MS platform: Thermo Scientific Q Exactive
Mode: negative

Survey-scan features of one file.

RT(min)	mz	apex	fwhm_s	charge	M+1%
17.12	91.030	1.8e4	6	-	-
17.14	142.023	1.5e4	6	-	-
17.16	118.994	7.7e4	16	-	-
17.16	271.228	6.5e4	2	-	-
17.16	161.063	1.6e4	6	-	-
17.16	241.144	1.4e4	7	-	-
17.17	140.964	9.7e4	4	-	-
17.17	97.000	6.9e4	4	-	-
17.17	83.001	2.0e4	10	-	-
17.17	155.046	1.6e4	22	-	-
17.18	134.973	1.5e4	34	-	-
17.19	141.070	1.2e5	6	-	-
17.19	123.036	1.1e5	2	-	-
17.19	124.052	6.4e4	7	-	-
17.19	92.034	4.7e4	4	-	-
17.19	92.012	4.1e4	3	-	-
17.19	77.015	3.6e4	3	-	-
17.19	138.067	1.7e4	9	-	-
17.19	403.270	1.7e4	10	-	-
17.19	473.218	1.6e4	6	-	-
17.19	76.012	1.6e4	24	-	-
17.19	253.217	1.5e4	55	-	-
17.20	141.067	1.7e4	7	-	-
17.20	291.027	1.6e4	14	-	-
17.20	156.067	1.5e4	60	-	-
17.21	119.076	6.9e4	6	-	-
17.22	98.974	4.0e4	3	-	-
17.25	98.974	4.0e4	4	-	-
17.27	94.951	4.4e4	23	-	-
17.27	173.957	1.9e4	17	-	-
17.28	83.050	1.8e4	19	-	-
17.30	154.940	6.9e4	27	-	-
17.30	195.906	4.3e4	37	-	-
17.33	121.073	9.2e4	2	-	-
17.33	121.039	7.7e4	3	-	-
17.33	92.034	4.8e4	4	-	-
17.33	92.012	2.6e4	5	-	-
17.33	180.088	1.9e4	5	-	-
17.33	120.077	1.5e4	8	-	-
17.36	77.015	2.7e4	7	-	-
17.36	192.911	1.7e4	29	-	-
17.37	269.212	1.5e5	2	1	14
17.37	271.228	1.1e5	2	-	-
17.37	118.993	1.1e5	11	-	-
17.37	297.243	1.0e5	2	-	-
17.37	144.067	4.6e4	2	-	-
17.37	158.082	4.2e4	2	-	-
17.37	224.166	4.1e4	7	-	-
17.37	299.259	3.9e4	2	-	-
17.37	172.098	3.1e4	4	-	-
17.37	473.218	2.5e4	7	-	-
17.37	255.196	2.2e4	2	-	-
17.37	201.150	2.1e4	8	-	-
17.37	107.036	1.8e4	9	-	-
17.37	227.165	1.7e4	24	-	-
17.37	257.139	1.7e4	41	-	-
17.37	83.050	1.6e4	12	-	-
17.37	161.063	1.6e4	4	-	-
17.37	162.020	1.6e4	36	-	-
17.37	229.108	1.6e4	13	-	-
17.37	161.036	1.6e4	11	-	-
17.37	186.114	1.5e4	7	-	-
17.37	225.113	1.4e4	7	-	-
17.39	141.071	9.5e4	14	-	-
17.39	83.050	1.7e4	17	-	-
17.41	98.974	4.0e4	4	-	-
17.44	278.932	1.6e4	58	-	-
17.46	252.924	1.8e4	63	-	-
17.48	173.957	1.9e4	9	-	-
17.50	96.939	6.9e4	6	-	-
17.50	98.974	3.9e4	6	-	-
17.50	291.027	2.1e4	8	-	-
17.53	158.944	1.5e4	21	-	-
17.54	236.953	3.8e4	37	-	-
17.54	91.030	1.6e4	5	-	-
17.54	177.077	1.5e4	150	-	-
17.54	301.166	1.4e4	11	-	-
17.55	417.322	6.2e4	4	1	30
17.55	390.294	5.2e4	5	-	-
17.56	118.994	1.5e5	6	-	-
17.56	92.034	6.2e4	2	-	-
17.56	77.015	4.6e4	3	-	-
17.56	116.072	4.3e4	10	-	-
17.56	180.088	4.1e4	4	-	-
17.56	98.974	4.0e4	6	-	-
17.56	144.067	3.9e4	2	-	-
17.56	105.019	3.6e4	7	-	-
17.56	98.967	3.5e4	26	-	-
17.56	104.044	2.0e4	6	-	-
17.56	76.012	1.9e4	9	-	-
17.56	152.047	1.8e4	5	-	-
17.56	141.067	1.6e4	6	-	-
17.56	201.150	1.5e4	24	-	-
17.56	153.023	1.4e4	7	-	-
17.57	269.212	9.4e4	7	-	-
17.57	271.228	6.3e4	3	-	-
17.57	299.259	2.9e4	4	-	-
17.57	155.046	2.0e4	11	-	-
17.57	255.197	1.5e4	9	-	-
17.59	217.836	1.9e4	77	-	-
